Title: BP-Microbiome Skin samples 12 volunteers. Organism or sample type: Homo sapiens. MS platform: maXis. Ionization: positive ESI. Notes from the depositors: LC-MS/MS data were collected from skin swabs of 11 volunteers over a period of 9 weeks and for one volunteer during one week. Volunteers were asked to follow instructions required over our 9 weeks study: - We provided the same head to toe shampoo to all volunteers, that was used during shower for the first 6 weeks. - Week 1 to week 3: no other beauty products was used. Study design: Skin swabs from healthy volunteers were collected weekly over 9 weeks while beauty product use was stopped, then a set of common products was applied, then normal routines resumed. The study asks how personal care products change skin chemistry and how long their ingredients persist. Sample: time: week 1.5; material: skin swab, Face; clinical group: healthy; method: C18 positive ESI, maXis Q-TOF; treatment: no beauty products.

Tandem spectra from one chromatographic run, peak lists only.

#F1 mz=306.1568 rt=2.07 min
above 70% of base peak: m/z 306.155
30-70%: m/z 111.117; 113.064; 147.066; 149.057; 188.062; 253.814; 265.914; 288.182; 298.179

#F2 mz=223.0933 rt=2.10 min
above 70% of base peak: m/z 86.096; 149.064; 153.960; 205.085; 214.133; 223.094
30-70%: m/z 119.042; 155.985
10-30%: m/z 200.809

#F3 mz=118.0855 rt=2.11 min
above 70% of base peak: m/z 118.086
10-30%: m/z 76.191

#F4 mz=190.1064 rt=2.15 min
above 70% of base peak: m/z 144.103; 172.101
30-70%: m/z 190.110
10-30%: m/z 118.093; 125.988; 146.079; 172.977

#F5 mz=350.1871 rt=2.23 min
above 70% of base peak: m/z 350.184
10-30%: m/z 126.059; 151.100; 155.112; 186.091; 216.965; 269.029; 312.198; 334.185; 340.116

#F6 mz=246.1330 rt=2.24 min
above 70% of base peak: m/z 132.028
10-30%: m/z 85.967; 95.047; 134.029; 165.102; 189.108; 200.133; 212.111; 228.917
below 10%: m/z 86.024

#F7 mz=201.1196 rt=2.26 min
above 70% of base peak: m/z 123.076; 140.107; 158.117
30-70%: m/z 123.113; 137.961; 141.100; 146.972; 166.082; 183.149; 195.998

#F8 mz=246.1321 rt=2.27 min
above 70% of base peak: m/z 125.061; 132.029
30-70%: m/z 110.075; 130.079; 133.035; 146.026; 153.085; 169.874; 200.125; 212.108

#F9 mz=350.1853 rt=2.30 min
above 70% of base peak: m/z 350.186
10-30%: m/z 86.098; 125.028; 153.051; 181.081; 187.074; 305.039; 311.141; 326.036; 335.116

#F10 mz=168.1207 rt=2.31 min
above 70% of base peak: m/z 151.095
30-70%: m/z 89.058; 139.983; 141.056; 141.091
10-30%: m/z 125.090; 128.009; 153.017

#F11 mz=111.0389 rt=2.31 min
above 70% of base peak: m/z 87.010; 93.037; 99.013
30-70%: m/z 87.084

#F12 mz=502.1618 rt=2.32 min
above 70% of base peak: m/z 182.093; 343.100
30-70%: m/z 113.065; 261.064; 299.092; 408.968; 457.043; 473.967; 499.206; 500.255

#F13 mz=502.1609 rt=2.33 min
above 70% of base peak: m/z 242.890; 265.130; 319.220; 404.082; 502.158
30-70%: m/z 110.071; 242.283; 278.080; 319.113; 447.206

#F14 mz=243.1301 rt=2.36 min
above 70% of base peak: m/z 84.041; 123.873; 132.100
30-70%: m/z 86.098; 129.068; 183.103; 197.123; 198.139; 215.138; 235.023

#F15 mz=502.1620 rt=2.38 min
above 70% of base peak: m/z 502.167
30-70%: m/z 148.063; 173.149; 245.135; 272.043; 287.905; 379.209; 431.130; 484.004; 486.119

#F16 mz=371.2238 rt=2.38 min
above 70% of base peak: m/z 133.084; 371.228
30-70%: m/z 89.060; 134.084; 327.201
10-30%: m/z 131.074; 177.106; 195.111; 293.041; 329.105

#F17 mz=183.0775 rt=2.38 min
above 70% of base peak: m/z 161.061; 183.076
30-70%: m/z 97.968; 113.963; 114.052; 141.954; 145.017; 159.970; 160.065; 177.981

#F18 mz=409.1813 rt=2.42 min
above 70% of base peak: m/z 409.184
10-30%: m/z 167.064; 250.071; 291.037; 307.997; 312.862; 335.133; 360.243; 386.147; 394.058

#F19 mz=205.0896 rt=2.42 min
above 70% of base peak: m/z 205.093
30-70%: m/z 161.068
10-30%: m/z 109.057; 115.076; 119.074; 153.093; 183.079
below 10%: m/z 163.174

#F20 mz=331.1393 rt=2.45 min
above 70% of base peak: m/z 149.059; 331.135
30-70%: m/z 103.037; 125.037; 130.050; 136.067; 146.069; 181.051; 215.135; 303.173

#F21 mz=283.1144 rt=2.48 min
above 70% of base peak: m/z 283.112
30-70%: m/z 80.944; 89.056; 125.896; 183.052; 201.119; 205.118; 256.172; 265.146; 266.144

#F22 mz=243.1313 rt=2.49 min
above 70% of base peak: m/z 121.061; 132.103; 148.843; 198.136; 207.134; 222.078; 224.085
30-70%: m/z 85.063; 207.074; 219.013

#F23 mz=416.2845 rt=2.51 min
above 70% of base peak: m/z 416.278
30-70%: m/z 89.058; 133.086; 177.114; 201.043; 265.169; 315.911; 329.098; 345.014; 371.219

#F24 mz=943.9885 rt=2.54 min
above 70% of base peak: m/z 247.200; 267.160; 314.080; 457.115; 467.175; 554.126; 652.966; 675.953; 825.599; 859.411

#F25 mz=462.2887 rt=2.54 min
above 70% of base peak: m/z 265.143
30-70%: m/z 137.098
10-30%: m/z 105.067; 120.083; 133.081; 193.084; 207.796; 229.130; 283.154; 446.267

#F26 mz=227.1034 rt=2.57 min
above 70% of base peak: m/z 227.103
10-30%: m/z 99.041; 105.033; 109.074; 137.056; 139.107; 162.064; 194.096; 205.089; 216.064

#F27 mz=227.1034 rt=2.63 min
above 70% of base peak: m/z 227.104
10-30%: m/z 155.025; 161.065; 180.017; 183.079; 205.086; 207.047; 211.090; 215.059; 225.065

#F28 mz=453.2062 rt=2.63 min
above 70% of base peak: m/z 453.208
10-30%: m/z 207.108; 277.139; 314.048; 329.065; 401.174; 415.810; 427.185; 437.174; 438.322

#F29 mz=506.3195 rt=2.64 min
above 70% of base peak: m/z 506.319
30-70%: m/z 89.060; 167.103; 240.150; 255.041; 319.042; 388.126; 438.267; 489.295; 492.314

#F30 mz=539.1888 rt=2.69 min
above 70% of base peak: m/z 256.080; 539.182
30-70%: m/z 147.039; 153.056; 161.093; 163.072; 193.084; 293.096; 335.112; 479.236

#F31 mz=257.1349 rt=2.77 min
above 70% of base peak: m/z 257.139
30-70%: m/z 111.078; 153.056; 205.082
10-30%: m/z 150.051; 180.071; 223.766; 229.079; 238.231; 239.143

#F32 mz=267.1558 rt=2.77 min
above 70% of base peak: m/z 249.112
30-70%: m/z 267.158
10-30%: m/z 159.081; 189.089; 191.136; 203.069; 216.077; 217.087; 231.121; 250.112

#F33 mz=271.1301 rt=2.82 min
above 70% of base peak: m/z 271.128
30-70%: m/z 249.117
10-30%: m/z 109.101; 126.077; 132.085; 135.099; 196.085; 227.128; 233.070; 261.064

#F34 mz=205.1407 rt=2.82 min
above 70% of base peak: m/z 141.090
30-70%: m/z 97.065; 123.082; 141.020; 187.125
10-30%: m/z 141.058; 143.098; 177.069; 187.098; 188.070

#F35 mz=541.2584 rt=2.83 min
above 70% of base peak: m/z 541.259
10-30%: m/z 181.054; 199.057; 219.100; 220.059; 237.115; 288.121; 311.194; 412.990; 448.536

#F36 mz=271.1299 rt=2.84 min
above 70% of base peak: m/z 133.087; 142.996; 153.093; 196.085; 212.163; 238.038; 249.119; 251.091; 258.137; 263.143

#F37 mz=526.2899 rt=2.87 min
above 70% of base peak: m/z 97.028; 151.037; 208.071; 226.096; 251.133; 279.056; 280.147; 298.822; 401.036; 441.680

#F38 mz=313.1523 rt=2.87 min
above 70% of base peak: m/z 111.041; 127.032; 149.055; 165.097; 169.067; 181.049; 229.107; 236.083; 279.089; 296.079

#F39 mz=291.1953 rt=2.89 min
above 70% of base peak: m/z 89.059; 274.166
30-70%: m/z 133.087; 164.097; 177.111; 199.125; 249.120
10-30%: m/z 132.067; 271.126; 275.174

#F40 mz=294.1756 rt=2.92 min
above 70% of base peak: m/z 188.099; 209.130; 254.140
30-70%: m/z 144.076; 166.089; 175.096; 210.118; 271.126; 285.160; 292.120

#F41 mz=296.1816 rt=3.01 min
above 70% of base peak: m/z 80.053; 124.081
30-70%: m/z 89.060; 133.087; 155.098; 177.110
10-30%: m/z 107.053; 111.071; 146.094; 221.141

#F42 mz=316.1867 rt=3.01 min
above 70% of base peak: m/z 133.085; 210.117; 307.171
30-70%: m/z 144.078; 166.092; 240.113; 254.185; 279.135; 297.674; 308.175

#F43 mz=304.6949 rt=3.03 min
above 70% of base peak: m/z 113.057; 177.111; 186.122
30-70%: m/z 131.063; 133.084; 181.046; 225.113; 243.110; 286.208; 296.188

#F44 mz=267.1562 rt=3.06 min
above 70% of base peak: m/z 267.156
10-30%: m/z 155.137; 178.052; 207.100; 210.089; 214.116; 223.178; 236.052; 249.145; 263.882

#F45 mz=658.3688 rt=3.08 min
above 70% of base peak: m/z 658.372
30-70%: m/z 285.133; 393.186; 394.198
10-30%: m/z 89.060; 287.131; 395.196; 513.174; 655.420; 656.307

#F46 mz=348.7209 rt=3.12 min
above 70% of base peak: m/z 177.112
30-70%: m/z 89.059; 124.074; 133.084; 199.127; 340.209; 340.710
10-30%: m/z 144.073; 243.155; 310.081

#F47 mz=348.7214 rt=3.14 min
above 70% of base peak: m/z 133.085; 177.110
30-70%: m/z 89.059; 124.080; 265.167; 340.208
10-30%: m/z 155.101; 221.137; 319.098; 340.711

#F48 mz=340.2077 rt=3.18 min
above 70% of base peak: m/z 338.197
30-70%: m/z 136.053; 141.094; 143.110; 180.132; 181.049; 200.091; 257.131; 322.089; 326.008

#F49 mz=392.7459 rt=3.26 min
above 70% of base peak: m/z 89.058; 155.099; 177.109
30-70%: m/z 133.086; 221.139; 265.146
10-30%: m/z 149.025; 212.131; 243.148; 384.236

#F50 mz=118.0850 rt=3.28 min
above 70% of base peak: m/z 118.085
30-70%: m/z 112.658

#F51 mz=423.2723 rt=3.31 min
above 70% of base peak: m/z 89.060; 133.083; 406.251
30-70%: m/z 87.044; 177.110; 276.154; 317.705; 406.756; 414.758; 415.259

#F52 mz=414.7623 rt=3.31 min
above 70% of base peak: m/z 133.084; 177.109
30-70%: m/z 89.058; 134.085; 188.097; 199.133; 208.123; 233.074; 243.142; 318.205

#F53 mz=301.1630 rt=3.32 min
above 70% of base peak: m/z 267.164
30-70%: m/z 183.068; 240.983; 257.179; 260.079; 265.133; 267.235; 268.006; 285.143; 301.159

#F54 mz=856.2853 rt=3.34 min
above 70% of base peak: m/z 181.049
30-70%: m/z 199.055; 220.065; 276.098; 314.104; 375.017; 527.183
10-30%: m/z 344.084; 363.238; 423.205

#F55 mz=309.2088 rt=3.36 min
above 70% of base peak: m/z 135.083; 135.115; 160.090; 167.010; 232.140; 235.167; 273.187; 289.188
30-70%: m/z 95.048; 103.076

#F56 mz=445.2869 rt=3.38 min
above 70% of base peak: m/z 233.077
10-30%: m/z 133.085; 234.080; 292.161; 428.272; 436.765
below 10%: m/z 147.119; 265.167; 399.229; 443.168

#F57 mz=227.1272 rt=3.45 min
above 70% of base peak: m/z 145.103; 155.092; 167.960; 173.105; 179.099; 211.130; 216.938
30-70%: m/z 105.033; 106.039; 135.118

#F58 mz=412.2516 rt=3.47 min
above 70% of base peak: m/z 201.109
30-70%: m/z 201.136; 313.203; 330.087; 377.211; 395.219
10-30%: m/z 152.089; 159.086; 327.071; 397.163

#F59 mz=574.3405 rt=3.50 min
above 70% of base peak: m/z 187.092; 574.340
30-70%: m/z 231.114; 313.165; 495.305; 518.407; 537.297; 542.354; 556.051; 557.322

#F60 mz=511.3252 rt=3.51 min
above 70% of base peak: m/z 133.082; 494.294
30-70%: m/z 177.110; 186.115; 221.143; 265.159; 309.789; 335.156; 340.219; 502.800

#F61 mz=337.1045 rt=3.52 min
above 70% of base peak: m/z 337.100
30-70%: m/z 170.048; 179.061; 292.096; 331.099
10-30%: m/z 202.107; 247.075; 316.123; 335.141; 335.186

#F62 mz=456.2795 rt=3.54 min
above 70% of base peak: m/z 201.111
10-30%: m/z 202.113; 261.074; 289.157; 377.230; 383.215; 386.065; 421.244; 436.219; 439.248

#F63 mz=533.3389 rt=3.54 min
above 70% of base peak: m/z 177.114
30-70%: m/z 89.059; 124.081; 133.084; 173.089; 210.126; 309.171; 524.875; 525.834; 533.341

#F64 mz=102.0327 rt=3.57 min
above 70% of base peak: m/z 94.043
30-70%: m/z 95.483

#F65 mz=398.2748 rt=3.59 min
above 70% of base peak: m/z 398.275
30-70%: m/z 103.075; 147.103; 173.116
10-30%: m/z 117.094; 167.068; 168.065; 191.111; 339.219; 369.100

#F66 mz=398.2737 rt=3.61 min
above 70% of base peak: m/z 398.277
30-70%: m/z 103.075
10-30%: m/z 139.068; 147.100; 163.804; 170.154; 191.130; 283.182; 366.098; 380.333

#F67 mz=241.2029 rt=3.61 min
above 70% of base peak: m/z 241.203
10-30%: m/z 123.116; 140.144
below 10%: m/z 84.079; 110.104; 111.114; 125.059; 175.017; 184.127; 195.125

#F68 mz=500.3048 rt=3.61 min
above 70% of base peak: m/z 201.113
30-70%: m/z 202.112; 421.240; 500.311
10-30%: m/z 116.883; 245.136; 335.152; 465.267; 483.272; 484.284

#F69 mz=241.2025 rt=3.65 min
above 70% of base peak: m/z 241.202
10-30%: m/z 113.050; 123.111; 133.069; 139.133; 141.049; 158.025; 203.128; 205.025; 225.009

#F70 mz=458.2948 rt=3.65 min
above 70% of base peak: m/z 115.077
30-70%: m/z 89.065; 101.053; 140.071; 184.829; 298.189; 301.097; 385.265; 403.088; 458.298

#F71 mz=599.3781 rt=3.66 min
above 70% of base peak: m/z 177.110; 578.665; 597.362
30-70%: m/z 137.054; 203.069; 276.158; 336.675; 373.145; 457.171; 590.864

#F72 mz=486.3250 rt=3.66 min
above 70% of base peak: m/z 187.133; 469.295
30-70%: m/z 188.128; 486.318
10-30%: m/z 123.119; 181.097; 188.188; 328.201; 331.208; 468.280

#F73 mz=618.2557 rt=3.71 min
above 70% of base peak: m/z 89.060; 149.098; 199.035; 211.104; 218.026; 285.162; 297.033; 320.652; 387.096; 560.343

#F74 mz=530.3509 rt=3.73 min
above 70% of base peak: m/z 187.131
30-70%: m/z 188.142; 513.324; 514.322; 530.353
10-30%: m/z 140.066; 169.123; 209.116; 265.965; 287.136

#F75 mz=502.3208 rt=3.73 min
above 70% of base peak: m/z 115.075
30-70%: m/z 176.118; 219.063; 261.009; 286.126; 347.184; 399.205; 407.217; 441.155; 442.158

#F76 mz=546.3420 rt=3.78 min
above 70% of base peak: m/z 115.077; 546.343
30-70%: m/z 89.060; 110.071; 116.080; 159.101; 525.975; 529.322; 530.321; 542.659

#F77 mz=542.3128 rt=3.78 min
above 70% of base peak: m/z 115.076; 542.317
30-70%: m/z 126.028; 144.041; 162.063; 173.079; 210.086; 456.235; 482.291; 497.276

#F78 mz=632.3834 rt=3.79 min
above 70% of base peak: m/z 201.112; 632.375
30-70%: m/z 90.066; 245.138; 283.092; 408.164; 564.634; 597.345; 612.329; 615.352

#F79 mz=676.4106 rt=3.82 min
above 70% of base peak: m/z 181.049; 676.408
30-70%: m/z 127.041; 201.111; 245.140; 340.179; 343.104
10-30%: m/z 125.099; 215.119; 659.395

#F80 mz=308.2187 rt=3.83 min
above 70% of base peak: m/z 308.218
30-70%: m/z 273.176
10-30%: m/z 81.034; 107.068; 119.090; 147.104; 179.064; 233.065; 290.212; 291.115

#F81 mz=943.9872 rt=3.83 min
above 70% of base peak: m/z 943.988
30-70%: m/z 139.051; 149.066; 205.128; 301.104; 362.171; 549.270; 551.242; 683.104; 940.492

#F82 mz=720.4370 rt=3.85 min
above 70% of base peak: m/z 720.436
30-70%: m/z 89.058; 169.090; 181.044; 190.063; 215.129; 289.162; 291.190; 302.101; 387.148

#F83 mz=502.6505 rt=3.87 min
above 70% of base peak: m/z 133.084; 175.077; 199.125; 367.098; 396.194; 415.256; 497.369
30-70%: m/z 89.058; 362.118; 393.211

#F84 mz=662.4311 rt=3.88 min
above 70% of base peak: m/z 169.123; 187.130
30-70%: m/z 122.080; 133.097; 181.047; 220.921; 440.168; 446.223; 553.349; 662.432

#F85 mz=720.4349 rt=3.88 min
above 70% of base peak: m/z 720.436
30-70%: m/z 103.058; 147.075; 201.112; 289.165; 360.047; 398.043; 565.582; 617.140; 713.131

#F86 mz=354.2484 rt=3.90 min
above 70% of base peak: m/z 103.073
30-70%: m/z 147.090; 175.025; 208.094; 217.105; 283.172; 317.202; 317.259; 337.715; 354.244

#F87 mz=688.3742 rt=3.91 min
above 70% of base peak: m/z 173.078; 477.238; 659.137
30-70%: m/z 155.070; 169.126; 197.119; 318.084; 514.973; 642.095; 653.311

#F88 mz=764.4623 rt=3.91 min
above 70% of base peak: m/z 201.112
30-70%: m/z 133.087; 177.114; 213.093; 243.101; 245.135; 464.185; 473.258; 733.695; 764.469

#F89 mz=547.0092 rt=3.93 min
above 70% of base peak: m/z 177.106
30-70%: m/z 87.041; 164.105; 192.110; 276.157; 279.930; 358.969; 511.238; 527.184; 541.008

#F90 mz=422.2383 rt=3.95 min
above 70% of base peak: m/z 231.127; 387.195
30-70%: m/z 99.051; 158.095; 183.036; 213.115; 227.128; 246.152; 360.190; 372.188

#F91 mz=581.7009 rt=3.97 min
above 70% of base peak: m/z 133.086; 146.089
30-70%: m/z 155.096; 177.111; 180.071; 203.089; 215.125; 576.035; 576.362; 579.331

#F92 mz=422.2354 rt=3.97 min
above 70% of base peak: m/z 387.201
30-70%: m/z 111.076; 151.041; 217.112; 227.125; 231.126; 231.747; 243.118; 245.182; 246.139

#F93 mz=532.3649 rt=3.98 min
above 70% of base peak: m/z 532.364
30-70%: m/z 165.140; 170.969; 185.113; 222.119; 376.126; 413.928; 443.121; 495.332; 497.187

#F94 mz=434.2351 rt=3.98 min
above 70% of base peak: m/z 133.085; 213.107
30-70%: m/z 97.102; 180.103; 221.137; 232.910; 399.209; 399.223; 409.242; 419.280

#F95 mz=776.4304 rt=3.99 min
above 70% of base peak: m/z 137.054; 427.144; 535.694; 655.350
30-70%: m/z 153.054; 327.215; 417.178; 443.138; 469.361; 533.180

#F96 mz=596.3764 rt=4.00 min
above 70% of base peak: m/z 133.084
30-70%: m/z 124.997; 199.119; 277.080; 283.187; 285.855; 335.895; 415.187; 591.057; 591.368

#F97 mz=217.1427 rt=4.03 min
above 70% of base peak: m/z 217.146
30-70%: m/z 135.074; 147.075; 153.125; 155.015; 171.139; 174.082; 187.084; 200.158; 213.186

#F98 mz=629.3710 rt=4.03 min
above 70% of base peak: m/z 215.126
30-70%: m/z 133.086; 199.124; 247.128; 295.688; 413.677; 627.364
10-30%: m/z 167.039; 225.077; 611.359

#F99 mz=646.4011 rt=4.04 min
above 70% of base peak: m/z 646.401
30-70%: m/z 215.127; 629.382
10-30%: m/z 87.045; 131.072; 216.133; 268.165; 303.179; 611.382; 612.368

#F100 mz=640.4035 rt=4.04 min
above 70% of base peak: m/z 199.120; 221.132; 388.263; 636.380; 637.221
30-70%: m/z 295.685; 375.202; 634.734; 638.252; 640.413
